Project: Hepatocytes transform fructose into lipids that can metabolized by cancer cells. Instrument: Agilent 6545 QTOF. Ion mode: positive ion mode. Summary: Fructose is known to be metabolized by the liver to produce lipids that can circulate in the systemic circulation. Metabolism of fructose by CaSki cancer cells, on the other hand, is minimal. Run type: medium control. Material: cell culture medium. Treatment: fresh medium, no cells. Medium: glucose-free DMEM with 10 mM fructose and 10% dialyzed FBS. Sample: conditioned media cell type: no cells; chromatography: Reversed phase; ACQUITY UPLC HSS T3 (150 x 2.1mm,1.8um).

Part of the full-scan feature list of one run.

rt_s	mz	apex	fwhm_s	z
85	225.2	5.7e2	8	-
86	305.2	1.3e4	3	1
86	388.3	5.3e3	7	1
86	371.2	2.0e3	4	1
86	274.1	1.8e3	5	-
86	230.1	1.1e3	6	-
86	415.3	7.7e2	3	1
86	261.1	1.4e4	3	1
86	316.2	1.2e4	3	1
86	327.2	4.7e3	5	-
86	344.2	4.5e3	5	1
86	321.1	9.0e2	1	-
86	409.2	6.1e2	4	-
86	374.2	5.5e2	6	-
87	217.1	1.1e4	3	1
87	283.2	8.1e3	3	1
87	239.1	4.9e3	3	1
87	300.2	1.8e3	4	-
87	173.1	1.5e3	3	-
87	365.2	1.5e3	3	-
87	245.1	1.5e3	3	1
87	291.1	1.1e3	5	-
87	249.1	1.1e3	4	-
87	216.1	9.9e2	3	-
87	177.1	9.8e2	3	-
87	190.1	7.8e2	4	-
87	155.1	7.4e2	3	-
87	247.1	6.7e2	3	-
87	152.1	3.1e4	3	1
87	170.1	1.7e4	3	1
87	195.1	1.4e3	4	-
87	319.2	5.7e2	3	-
88	277.1	1.1e3	3	-
88	328.2	8.4e2	7	-
88	289.1	6.4e2	4	-
90	264.9	7.1e2	10	-
90	242.9	9.4e2	16	-
91	153.1	8.5e2	3	-
91	462.8	6.3e2	8	-
92	599.4	6.8e3	3	1
